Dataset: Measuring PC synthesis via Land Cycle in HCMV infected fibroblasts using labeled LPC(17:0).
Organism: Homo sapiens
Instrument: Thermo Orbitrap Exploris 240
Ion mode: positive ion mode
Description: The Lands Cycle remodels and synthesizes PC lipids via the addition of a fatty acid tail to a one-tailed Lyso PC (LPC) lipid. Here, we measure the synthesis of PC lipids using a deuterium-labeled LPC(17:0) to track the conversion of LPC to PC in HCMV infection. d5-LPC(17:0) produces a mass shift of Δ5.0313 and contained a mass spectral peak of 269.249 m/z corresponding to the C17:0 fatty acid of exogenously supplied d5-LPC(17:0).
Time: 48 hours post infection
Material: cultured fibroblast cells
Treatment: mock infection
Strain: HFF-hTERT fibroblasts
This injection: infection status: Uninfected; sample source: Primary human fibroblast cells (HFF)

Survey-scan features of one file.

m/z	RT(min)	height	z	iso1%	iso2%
598.5406	8.33	3.7e5	1	45	-
665.5112	8.33	1.3e5	-	-	-
838.5592	8.33	1.1e5	-	-	-
692.6420	8.33	9.7e4	-	-	-
914.6607	8.33	8.4e4	-	-	-
796.5838	8.34	4.1e5	1	56	-
893.6241	8.34	3.8e5	-	-	-
660.5562	8.34	3.0e5	1	35	-
563.5031	8.34	1.6e5	1	47	-
1033.6115	8.34	1.3e5	-	-	-
704.5201	8.34	1.1e5	-	-	-
830.6069	8.34	1.1e5	-	-	-
800.5555	8.34	9.6e4	-	-	-
666.5804	8.34	7.6e4	-	-	-
720.6506	8.35	3.4e5	1	62	-
502.3523	8.35	3.1e5	1	36	-
644.5976	8.35	2.1e5	1	48	-
1172.7994	8.35	1.7e5	1	75	-
744.6508	8.35	1.6e5	1	51	-
956.7377	8.35	1.3e5	-	-	-
837.5468	8.35	9.0e4	-	-	-
733.7178	8.35	7.5e4	-	-	-
602.5238	8.35	7.0e4	-	-	-
1075.8710	8.36	2.0e5	1	80	-
632.5986	8.36	1.9e5	-	-	-
626.5869	8.36	1.8e5	-	-	-
1150.8182	8.36	1.5e5	1	78	-
818.5636	8.36	1.3e5	-	-	-
780.6353	8.36	1.1e5	-	-	-
613.1822	8.36	1.0e5	-	-	-
1012.7053	8.36	9.6e4	-	-	-
1039.6280	8.36	9.3e4	-	-	-
907.2609	8.36	7.4e4	-	-	-
596.5973	8.37	1.1e5	-	-	-
808.6643	8.38	2.9e5	-	-	-
786.6826	8.38	2.7e5	-	-	-
601.5213	8.38	2.5e5	-	-	-
873.6411	8.38	1.3e5	-	-	-
1065.7251	8.38	1.1e5	-	-	-
635.4650	8.40	5.4e5	1	45	-
861.6816	8.40	5.0e5	1	53	18
641.5462	8.40	4.5e5	-	-	-
636.5567	8.40	4.4e5	1	45	-
1000.7661	8.40	4.0e5	1	60	24
636.5920	8.40	4.0e5	1	39	-
641.5119	8.40	3.0e5	-	-	-
696.6144	8.40	2.0e5	1	70	-
855.6670	8.40	1.8e5	-	-	-
858.6799	8.40	1.5e5	1	65	-
834.5981	8.40	1.4e5	-	-	-
836.5427	8.40	1.1e5	-	-	-
906.6161	8.40	8.9e4	-	-	-
371.1013	8.40	6.9e4	-	-	-
811.6658	8.41	5.6e5	1	50	-
576.5715	8.41	5.4e5	1	56	-
398.3347	8.41	5.3e5	1	16	-
594.5822	8.41	4.8e5	1	47	-
806.6061	8.41	3.8e5	1	54	-
597.5088	8.41	3.4e5	-	-	-
1215.9925	8.41	2.6e5	1	109	38
828.5882	8.41	2.2e5	1	48	-
1022.7478	8.41	2.2e5	1	78	-
687.4782	8.41	1.9e5	-	-	-
695.7031	8.41	1.6e5	1	49	-
299.0618	8.41	1.1e5	-	-	-
737.7130	8.41	1.1e5	-	-	-
889.6503	8.41	1.1e5	-	-	-
355.0700	8.41	1.0e5	-	-	-
906.2596	8.41	9.6e4	-	-	-
651.6146	8.41	8.0e4	-	-	-
833.7107	8.41	7.7e4	-	-	-
1009.7692	8.41	6.3e4	-	-	-
800.6522	8.42	6.4e5	1	44	13
616.5636	8.42	2.1e5	1	46	-
929.6712	8.42	7.7e4	-	-	-
786.6329	8.42	6.4e4	-	-	-
854.6636	8.43	3.4e5	-	-	-
848.6527	8.43	3.1e5	1	54	-
852.6896	8.43	9.4e4	-	-	-
425.1742	8.43	8.1e4	-	-	-
674.5052	8.43	7.6e4	-	-	-
712.6452	8.44	6.5e5	1	51	20
834.6795	8.44	4.3e5	-	-	-
812.6981	8.44	4.2e5	-	-	-
624.5562	8.44	1.8e5	1	42	-
830.7082	8.44	1.7e5	-	-	-
669.5784	8.44	1.3e5	-	-	-
708.6505	8.44	8.9e4	-	-	-
973.6569	8.44	7.9e4	-	-	-
720.5540	8.44	6.9e4	-	-	-
625.5403	8.44	6.2e4	-	-	-
221.1172	8.44	5.9e4	-	-	-
447.3467	8.44	5.7e4	-	-	-
798.6820	8.45	4.9e5	1	39	-
822.5984	8.45	4.6e5	1	52	-
820.6634	8.45	4.3e5	1	61	17
844.5790	8.45	1.9e5	-	-	-
663.4952	8.45	1.4e5	1	46	-
967.6369	8.45	5.8e4	-	-	-
744.5551	8.45	5.2e4	-	-	-
838.6853	8.46	7.6e5	-	-	-
313.2737	8.46	6.2e5	1	23	-
823.6665	8.46	5.6e5	-	-	-
481.4252	8.46	4.4e5	1	41	-
607.4703	8.46	1.4e5	-	-	-
806.6511	8.46	1.1e5	-	-	-
569.5139	8.46	9.9e4	-	-	-
635.5032	8.46	9.2e4	-	-	-
922.6584	8.46	6.9e4	-	-	-
656.6177	8.47	2.2e5	1	49	-
628.5868	8.47	1.2e5	1	51	-
277.1798	8.47	8.1e4	-	-	-
668.5781	8.48	6.0e4	-	-	-
721.7185	8.49	4.0e5	1	50	16
916.6785	8.49	1.8e5	1	63	-
747.7152	8.49	1.3e5	-	-	-
906.6723	8.49	1.3e5	-	-	-
645.5759	8.49	9.8e4	-	-	-
707.7023	8.49	9.2e4	-	-	-
646.5952	8.49	7.0e4	-	-	-
638.6561	8.50	3.8e5	1	34	-
573.5331	8.50	2.9e5	1	37	-
824.6974	8.50	1.8e5	1	61	-
874.6678	8.50	7.5e4	-	-	-
976.7675	8.50	6.9e4	-	-	-
914.6622	8.50	6.7e4	-	-	-
844.6697	8.51	6.1e5	1	24	42
849.6831	8.51	4.3e5	-	-	-
610.6248	8.51	1.1e5	-	-	-
933.6362	8.51	6.0e4	-	-	-
573.4900	8.51	5.6e4	-	-	-
907.2605	8.51	5.6e4	-	-	-
804.5881	8.52	5.1e5	1	53	-
684.5903	8.52	3.0e5	1	44	-
819.1897	8.52	1.8e5	1	69	37
834.5237	8.52	1.2e5	-	-	-
799.6700	8.52	7.6e4	-	-	-
792.5909	8.52	5.3e4	-	-	-
763.7290	8.53	6.0e5	1	46	13
818.1883	8.53	2.1e5	-	-	-
749.7137	8.53	1.6e5	-	-	-
826.5704	8.53	1.5e5	1	63	-
467.2622	8.53	6.7e4	-	-	-
306.2768	8.53	5.3e4	-	-	-
506.4204	8.53	5.2e4	-	-	-
756.6349	8.54	2.2e5	1	59	18
380.3523	8.54	1.2e5	-	-	-
648.6295	8.54	1.1e5	-	-	-
840.7311	8.54	8.3e4	-	-	-
579.5352	8.54	8.1e4	-	-	-
932.6333	8.54	7.8e4	-	-	-
754.5731	8.54	6.8e4	-	-	-
894.5574	8.54	6.6e4	-	-	-
410.3476	8.54	6.1e4	-	-	-
808.6215	8.55	1.7e5	1	58	-
732.5888	8.55	9.5e4	1	67	-
830.6031	8.55	8.1e4	-	-	-
637.5597	8.55	8.0e4	-	-	-
279.0933	8.55	5.9e4	-	-	-
705.5243	8.55	5.3e4	-	-	-
339.2894	8.56	6.7e5	1	26	-
682.6345	8.56	5.1e5	1	55	-
654.6031	8.56	3.9e5	1	44	-
740.6578	8.56	3.7e5	1	55	-
850.6685	8.56	2.9e5	1	68	-
633.4857	8.56	2.1e5	1	38	-
596.5975	8.56	1.9e5	1	43	-
1186.8158	8.56	1.8e5	1	57	-
661.5188	8.56	1.7e5	-	-	-
595.5296	8.56	1.7e5	1	44	-
754.6720	8.56	1.7e5	1	49	-
668.6190	8.56	1.6e5	-	-	-
813.6215	8.56	1.6e5	-	-	-
634.6129	8.56	1.5e5	1	44	-
880.6776	8.56	1.2e5	-	-	-
656.5629	8.56	1.1e5	-	-	-
765.6432	8.56	1.0e5	1	52	-
578.5870	8.56	8.4e4	-	-	-
784.6658	8.56	6.6e4	-	-	-
707.5419	8.56	6.2e4	-	-	-
639.5673	8.56	5.6e4	-	-	-
832.6209	8.56	5.1e4	-	-	-
1164.8336	8.57	2.4e5	1	73	-
850.6314	8.57	1.7e5	-	-	-
685.4989	8.57	9.9e4	-	-	-
739.6613	8.57	7.9e4	-	-	-
988.7666	8.57	7.8e4	1	53	-
311.2582	8.57	5.8e4	-	-	-
642.5469	8.58	7.6e4	-	-	-
640.6240	8.58	6.6e4	-	-	-
385.2740	8.58	6.6e4	-	-	-
575.5015	8.58	6.5e4	-	-	-
773.7309	8.59	2.8e5	1	47	-
733.7183	8.59	1.8e5	1	52	30
694.5924	8.59	1.3e5	1	46	-
647.5010	8.59	7.5e4	-	-	-
705.6871	8.61	5.8e4	-	-	-
826.6318	8.62	2.3e5	1	81	-
605.5116	8.62	1.4e5	-	-	-
565.5191	8.62	1.3e5	-	-	-
